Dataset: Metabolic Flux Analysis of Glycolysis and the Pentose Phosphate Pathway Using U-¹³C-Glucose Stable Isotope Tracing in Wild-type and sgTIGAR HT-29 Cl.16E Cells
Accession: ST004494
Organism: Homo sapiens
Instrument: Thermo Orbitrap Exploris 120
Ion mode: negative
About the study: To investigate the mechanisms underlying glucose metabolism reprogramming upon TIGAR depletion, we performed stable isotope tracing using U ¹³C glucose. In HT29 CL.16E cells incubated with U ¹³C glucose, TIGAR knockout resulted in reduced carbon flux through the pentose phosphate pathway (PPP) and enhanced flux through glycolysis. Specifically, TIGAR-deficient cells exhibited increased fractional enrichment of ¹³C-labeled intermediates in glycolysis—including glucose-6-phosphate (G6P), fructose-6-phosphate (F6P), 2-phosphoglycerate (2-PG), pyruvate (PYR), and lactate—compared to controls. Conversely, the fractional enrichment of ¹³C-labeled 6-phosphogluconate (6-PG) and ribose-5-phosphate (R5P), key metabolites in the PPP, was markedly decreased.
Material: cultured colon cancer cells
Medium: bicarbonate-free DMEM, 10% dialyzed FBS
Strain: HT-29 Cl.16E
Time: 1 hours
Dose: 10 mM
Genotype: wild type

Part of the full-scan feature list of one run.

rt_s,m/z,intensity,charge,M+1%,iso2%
170,188.0453,4.5e6,1,15,-
170,89.0244,1.4e8,1,0,-
170,190.0520,1.6e7,-,-,-
170,201.0381,5.5e6,1,8,-
170,218.1034,5.8e7,1,7,1
170,80.9168,3.1e6,-,-,-
170,78.9189,2.9e6,-,-,-
170,202.0788,2.1e6,1,17,-
170,89.0244,1.5e8,1,0,1
171,187.0419,6.5e7,-,-,-
171,92.0345,2.3e7,-,-,-
171,186.0456,1.6e7,1,1,-
171,88.0404,1.1e7,1,1,-
171,219.1067,6.5e6,1,4,-
171,189.0556,4.4e6,1,4,13
171,303.0810,3.5e6,1,9,-
171,130.0874,3.0e6,-,-,-
171,330.1171,2.8e6,1,15,-
171,146.0823,2.1e6,1,7,-
172,89.0244,1.5e8,1,0,1
172,90.0278,5.9e6,1,14,-
173,89.0244,1.1e8,-,-,-
173,92.0345,1.7e7,-,-,-
173,89.0244,1.1e8,-,-,-
174,277.0736,2.7e6,1,10,2
177,215.0328,3.5e6,1,7,34
177,179.0561,2.6e6,1,7,2
178,367.1053,4.6e6,1,13,2
178,89.0244,1.5e7,1,3,-
179,141.0170,3.3e6,-,-,-
182,141.0170,3.5e6,-,-,-
182,89.0244,8.1e6,-,-,-
182,116.0717,2.5e6,-,-,-
183,116.0717,1.2e7,-,-,-
184,141.0170,3.1e6,-,-,-
185,116.0717,2.7e7,-,-,-
185,198.0748,2.0e6,1,9,-
186,116.0717,2.9e7,1,5,-
187,89.0244,6.1e6,-,-,-
189,116.0717,2.1e7,-,-,-
189,89.0244,4.4e6,-,-,-
189,141.0170,2.9e6,-,-,-
190,89.0245,3.9e6,-,-,-
190,141.0170,2.8e6,-,-,-
192,89.0245,3.2e6,-,-,-
194,89.0244,3.8e6,-,-,-
194,114.0561,1.8e7,-,-,-
195,116.0718,3.2e6,-,-,-
197,89.0244,3.9e6,-,-,-
197,114.0561,2.3e7,1,6,5
199,201.0255,2.3e6,1,6,16
199,141.0170,3.3e6,-,-,-
199,189.0405,2.3e6,1,9,2
201,180.0666,3.7e7,1,8,1
201,265.0442,1.2e7,1,10,1
201,383.1224,5.8e6,1,21,3
201,163.0401,2.6e6,1,10,-
201,146.9660,3.9e6,-,-,-
202,307.1122,3.2e6,1,20,5
203,371.1366,3.8e6,1,14,3
204,181.0718,5.7e6,1,7,4
204,89.0244,3.3e6,-,-,-
204,141.0170,3.3e6,-,-,-
205,89.0244,2.6e6,-,-,-
205,195.8108,2.8e6,-,-,-
205,134.8947,1.2e7,-,-,-
205,197.8079,3.8e6,1,5,51
205,209.9490,2.7e6,1,12,15
206,136.8917,4.5e6,-,-,-
206,182.9301,3.3e6,1,14,48
206,134.8947,1.4e7,-,-,-
206,163.8403,1.2e7,-,-,-
206,165.8373,1.1e7,-,-,-
206,217.0484,6.4e6,1,6,36
206,94.9251,4.6e6,-,-,-
206,160.8420,3.8e6,-,-,-
206,155.9112,3.8e6,1,13,74
206,167.8344,3.7e6,1,17,10
206,162.8392,3.5e6,-,-,-
206,128.8922,2.8e6,-,-,-
206,221.0529,3.0e7,-,-,-
206,215.0328,1.7e7,-,-,-
206,223.0499,1.0e7,-,-,-
206,163.8403,8.7e6,-,-,-
206,162.8425,6.3e6,-,-,-
206,92.9280,5.7e6,-,-,-
206,217.0298,5.6e6,-,-,-
206,130.8893,5.3e6,1,13,40
206,164.8396,5.3e6,-,-,-
206,289.0500,3.7e6,-,-,-
206,166.8350,2.4e6,1,6,43
206,283.0298,2.4e6,-,-,-
206,325.0267,2.2e6,1,13,28
206,373.1254,2.2e6,1,6,-
208,128.0353,4.8e6,1,11,-
209,221.0529,2.8e7,1,0,33
209,215.0328,1.6e7,1,7,35
209,132.8679,2.4e6,-,-,-
209,89.0244,5.0e6,-,-,-
210,128.0354,1.1e8,-,-,-
211,128.0353,1.5e8,-,-,-
211,132.8679,3.5e6,-,-,-
211,92.9280,2.5e6,-,-,-
212,130.8892,2.2e6,-,-,-
213,128.0353,1.5e8,1,6,1
213,130.8892,2.9e6,-,-,-
213,136.8917,2.3e6,-,-,-
214,163.8403,3.4e6,-,-,-
214,128.8922,3.1e6,-,-,-
214,92.9280,4.3e6,-,-,-
214,165.8373,3.6e6,-,-,-
214,94.9251,3.1e6,-,-,-
214,136.8917,2.9e6,-,-,-
215,128.0354,5.3e7,-,-,-
215,116.0353,3.1e6,1,5,7
215,136.8918,3.1e6,-,-,-
215,74.0248,2.6e6,-,-,-
215,146.0459,6.2e6,1,7,-
215,163.8403,4.0e6,-,-,-
216,221.0529,2.5e7,-,-,-
216,89.0244,7.5e6,-,-,-
216,217.0298,5.4e6,-,-,-
216,92.9280,7.1e6,-,-,-
217,136.8917,4.7e6,-,-,-
217,130.8893,4.3e6,1,12,34
217,128.8922,4.0e6,-,-,-
217,289.0500,2.5e6,-,-,-
217,167.8344,2.3e6,-,-,-
217,134.8948,1.1e7,-,-,-
217,89.0244,8.2e6,-,-,-
217,289.0696,5.1e6,1,11,39
217,94.9251,4.8e6,-,-,-
217,373.1254,3.4e6,1,7,3
217,160.8420,2.5e6,1,6,-
217,379.1455,2.4e6,-,-,-
217,155.9111,2.9e6,-,-,-
217,167.8344,2.7e6,1,10,12
217,157.9082,2.2e6,1,14,-
217,166.8350,2.1e6,-,-,-
218,134.8947,1.4e7,-,-,-
218,163.8403,8.1e6,-,-,-
218,165.8373,8.0e6,-,-,-
218,92.9280,6.6e6,-,-,-
218,162.8425,5.5e6,-,-,-
218,164.8396,5.2e6,-,-,-
218,323.1071,2.1e6,1,16,5
218,134.8947,1.8e7,-,-,-
218,136.8917,5.9e6,-,-,-
218,182.9301,5.5e6,-,-,-
218,184.9272,2.1e6,-,-,-
219,209.9490,8.1e6,-,-,-
219,197.8079,2.7e6,1,9,56
219,89.0244,9.9e6,1,4,1
219,373.1254,7.9e6,-,-,-
219,379.1455,6.0e6,-,-,-
219,92.0345,4.8e6,-,-,-
219,146.0459,4.7e6,1,5,6
219,367.1053,2.7e6,-,-,-
219,112.9856,2.6e6,-,-,-
220,185.0762,2.1e6,-,-,-
220,128.0354,1.1e7,-,-,-
220,89.0244,9.8e6,1,4,1
220,156.9908,5.9e6,1,13,17
220,74.0239,2.2e6,1,2,-
220,156.9908,1.3e7,1,6,8
223,132.9464,3.4e6,-,-,-
223,328.9005,2.6e6,-,-,-
223,74.0239,2.3e6,-,-,-
223,256.9660,2.0e6,-,-,-
224,354.9429,6.8e6,1,10,7
224,156.9909,6.9e7,1,5,8
224,352.9448,3.1e7,-,-,-
224,450.9218,1.9e7,1,11,-
224,254.9679,1.2e7,-,-,-
224,548.8989,1.0e7,-,-,-
224,646.8758,9.9e6,1,15,44
224,744.8529,5.4e6,1,18,54
224,550.8966,3.3e6,1,15,15
224,842.8298,3.0e6,1,23,60
224,132.9464,3.0e6,-,-,-
226,141.0170,6.3e6,-,-,-
226,92.0345,3.8e6,-,-,-
226,74.0240,2.3e6,-,-,-
229,158.9890,4.8e6,-,-,-
229,434.9479,3.0e6,1,11,25
229,842.8298,2.8e6,1,21,57
229,353.9482,2.7e6,-,-,-
229,451.9253,2.3e6,-,-,-
229,156.9909,6.4e7,-,-,-
229,548.8989,8.9e6,1,14,35
229,646.8758,8.7e6,1,16,45
229,452.9198,5.1e6,1,12,11
229,744.8530,5.0e6,1,17,47
230,336.9710,4.0e6,1,9,15
230,238.9939,2.5e6,1,7,8
231,158.9890,3.5e6,-,-,-
231,141.0170,9.0e6,1,5,-
231,152.9959,4.1e6,-,-,-
235,89.0244,2.8e6,-,-,-
240,89.0244,2.4e6,-,-,-
241,130.0510,2.4e6,1,16,-
243,89.0244,2.2e6,-,-,-
243,135.0299,8.2e6,-,-,-
243,215.0285,6.0e6,1,5,2
243,128.0354,4.3e6,-,-,-
243,130.0510,4.3e7,1,0,1
243,283.0911,8.1e6,1,12,1
243,299.0651,2.9e6,1,10,6
243,131.0543,2.4e6,1,12,-
243,212.0540,2.2e6,1,9,2
244,89.0244,2.4e6,-,-,-
244,135.0299,2.0e7,-,-,-
246,167.0211,3.8e6,1,6,-
246,89.0244,2.5e6,-,-,-
246,124.0074,2.6e7,-,-,-
246,88.0404,4.6e6,-,-,-
247,135.0299,2.3e7,1,0,1
247,75.0088,3.6e6,1,3,-
247,89.0244,2.5e6,-,-,-
247,286.9780,2.4e6,-,-,-
247,124.0074,1.7e8,1,2,5
247,271.0041,5.0e7,1,4,9
247,141.0169,1.7e7,1,15,-
247,208.9850,1.1e7,-,-,-
247,282.0266,6.8e6,-,-,-
247,79.9573,5.1e6,-,-,-
248,277.0588,1.9e7,1,6,4
248,88.0404,1.5e7,1,4,-
248,91.0505,8.3e6,-,-,-
248,238.0471,4.5e6,-,-,-
248,283.1137,4.3e6,1,10,-
248,235.0371,2.5e6,-,-,-
248,244.1019,2.1e6,-,-,-
248,206.0105,2.6e7,1,4,5
248,170.0434,3.5e6,-,-,-
248,605.0712,3.0e6,-,-,-
248,517.0133,2.9e6,-,-,-
248,599.0163,2.3e6,-,-,-
248,435.0102,2.2e6,-,-,-
248,441.0649,2.1e6,-,-,-
248,681.0192,2.1e6,-,-,-
248,523.0680,2.1e6,-,-,-
248,452.0197,2.0e7,1,11,5
248,616.0257,1.9e7,1,15,-
248,534.0228,1.7e7,1,11,-
248,370.0165,1.7e7,1,9,-
248,212.0653,1.6e7,1,6,-
248,698.0289,1.5e7,1,15,4
248,540.0776,1.4e7,1,15,-
248,130.0622,1.2e7,1,5,-
248,458.0745,1.0e7,1,19,-
248,288.0135,7.2e6,1,10,10
248,862.0349,6.8e6,1,25,-
248,173.0535,5.6e6,-,-,-
248,419.0627,4.9e6,-,-,-
248,583.0688,4.3e6,1,15,-
248,665.0719,4.0e6,-,-,-
248,337.0597,3.8e6,-,-,-
248,294.0683,3.3e6,-,-,-
248,687.0742,3.1e6,-,-,-
248,769.0775,2.4e6,-,-,-
248,118.9696,2.2e6,-,-,-
248,622.0806,1.3e7,1,21,7
248,780.0318,1.2e7,1,22,-
248,704.0837,1.1e7,1,24,8
248,786.0869,8.5e6,1,21,8
248,376.0713,7.2e6,1,11,-
248,868.0899,5.7e6,1,31,-
248,116.9725,5.1e6,-,-,-
248,944.0376,4.5e6,1,23,-
249,362.9817,5.4e6,-,-,-
249,747.0751,4.4e6,1,22,-
249,501.0657,4.2e6,-,-,-
249,444.9846,3.9e6,-,-,-
249,950.0928,3.3e6,-,-,-
249,280.9786,4.6e6,-,-,-
249,608.9909,3.5e6,1,21,43
249,526.9876,4.6e6,-,-,-
250,223.0200,1.4e8,-,-,-
250,70.3376,1.2e7,-,-,-
250,79.5606,2.3e6,-,-,-
250,141.0170,3.9e8,1,5,1
250,202.0788,1.7e7,-,-,-
250,717.0434,1.3e7,-,-,-
250,79.4492,1.1e7,-,-,-
250,88.5607,4.6e6,-,-,-
250,201.0710,4.1e6,-,-,-
250,470.0325,3.7e7,-,-,-
250,203.0866,8.4e6,-,-,-
251,962.0505,1.3e7,-,-,-
251,635.0402,1.2e7,-,-,-
251,553.0371,1.2e7,-,-,-
251,79.5607,2.1e6,-,-,-
251,200.0540,1.8e7,-,-,-
251,118.0510,1.7e7,-,-,-
251,1043.0501,9.1e6,1,28,-
251,799.0466,8.3e6,-,-,-
251,690.9937,2.9e6,-,-,-
251,1003.0514,2.6e6,-,-,-
251,141.0169,4.1e8,1,5,-
251,224.0233,1.2e7,1,22,-
251,88.5607,4.7e6,-,-,-
251,97.6722,2.4e6,-,-,-
251,938.0813,2.3e6,-,-,-
251,305.0231,3.4e8,-,-,-
251,387.0260,3.3e8,1,12,-
251,551.0322,3.1e8,1,16,-
251,715.0383,2.3e8,1,20,-
251,879.0443,5.3e7,1,28,-
251,118.0510,2.3e7,-,-,-
251,446.0632,1.0e7,1,14,-
251,774.0754,6.0e6,1,32,-
251,259.0911,4.3e6,-,-,-
251,963.0527,4.0e6,-,-,-
251,282.0571,3.8e6,-,-,-
251,856.0782,3.3e6,-,-,-
251,74.0248,2.9e6,-,-,-
252,141.0170,3.7e8,-,-,-
252,610.0692,9.9e6,1,14,-
252,528.0662,8.2e6,1,22,-
252,692.0723,7.2e6,-,-,-
252,364.0602,6.4e6,1,19,-
252,961.5489,4.0e6,-,-,-
252,1014.0291,2.5e6,2,81,-
252,70.4491,2.5e6,-,-,-
252,633.0351,2.7e8,1,19,-
252,469.0291,2.5e8,-,-,-
252,797.0414,9.3e7,-,-,-
252,961.0472,3.7e7,-,-,-
252,70.3376,1.3e7,-,-,-
252,79.4492,1.2e7,-,-,-
252,1002.0486,9.0e6,2,64,-
252,920.5472,2.5e6,-,-,-
252,201.0575,2.0e6,-,-,-
252,203.0822,3.0e6,-,-,-
253,141.0169,4.0e8,-,-,-
253,920.0458,4.3e6,-,-,-
253,798.0448,2.4e7,-,-,-
253,97.6723,2.4e6,-,-,-
253,223.0200,1.5e8,-,-,-
253,387.0093,2.3e6,-,-,-
254,141.0169,4.1e8,1,4,-
254,211.0013,3.7e6,-,-,-
254,636.0430,2.4e6,-,-,-
254,471.0339,8.1e6,-,-,-
254,881.0497,5.1e6,-,-,-
254,718.0463,3.0e6,-,-,-
254,306.0264,3.3e7,1,18,-
254,973.0279,2.7e6,-,-,-
256,389.0304,7.8e6,-,-,-
256,79.4492,9.9e6,-,-,-
256,141.0169,4.0e8,1,5,-
257,656.9965,4.7e6,1,21,-
257,305.0116,2.0e6,-,-,-
257,70.3376,1.1e7,-,-,-
257,985.0082,5.0e6,-,-,-
258,574.9935,3.0e6,-,-,-
258,142.0203,1.9e7,-,-,-
259,116.9725,2.1e6,-,-,-
259,731.0123,2.1e6,-,-,-
260,142.0203,1.7e7,-,-,-
260,903.0056,5.6e6,-,-,-
260,141.0169,3.4e8,-,-,-
260,821.0027,5.6e6,-,-,-
261,509.0215,2.2e6,-,-,-
261,142.0202,1.4e7,-,-,-
261,738.9995,5.1e6,-,-,-
262,649.0092,2.5e6,-,-,-
262,142.0203,1.4e7,-,-,-
263,142.0205,9.5e6,-,-,-
263,341.1089,4.1e6,1,15,-
263,118.0510,3.2e6,-,-,-
265,164.0387,2.9e6,-,-,-
265,118.0510,2.3e6,-,-,-
266,246.0417,3.4e6,-,-,-
267,142.0203,5.5e6,1,2,-
270,141.0169,9.2e7,-,-,-
271,142.0203,3.4e6,-,-,-
271,74.0248,4.7e6,-,-,-
271,156.0278,2.6e6,-,-,-
272,156.0278,5.1e6,1,5,8
272,74.0248,2.5e7,1,2,7
272,171.0387,3.9e6,1,6,11
273,74.0248,2.4e7,1,3,7
273,118.0510,3.9e6,1,6,-
273,145.0619,3.7e7,-,-,-
273,245.0432,2.2e7,1,7,2
273,195.0510,1.2e7,1,6,1
273,242.0759,1.2e7,1,8,9
273,88.0404,6.6e6,1,3,-
273,239.0398,2.4e6,1,9,-
273,154.0622,1.7e7,1,7,1
273,127.0514,1.4e7,-,-,-
273,286.1021,5.5e6,1,12,-
274,230.0394,3.1e7,1,6,2
274,322.1133,5.8e6,1,13,4
274,211.0013,2.3e6,1,6,-
274,109.0408,5.5e6,-,-,-
274,147.0684,2.4e6,1,9,-
274,313.1130,8.4e7,1,11,4
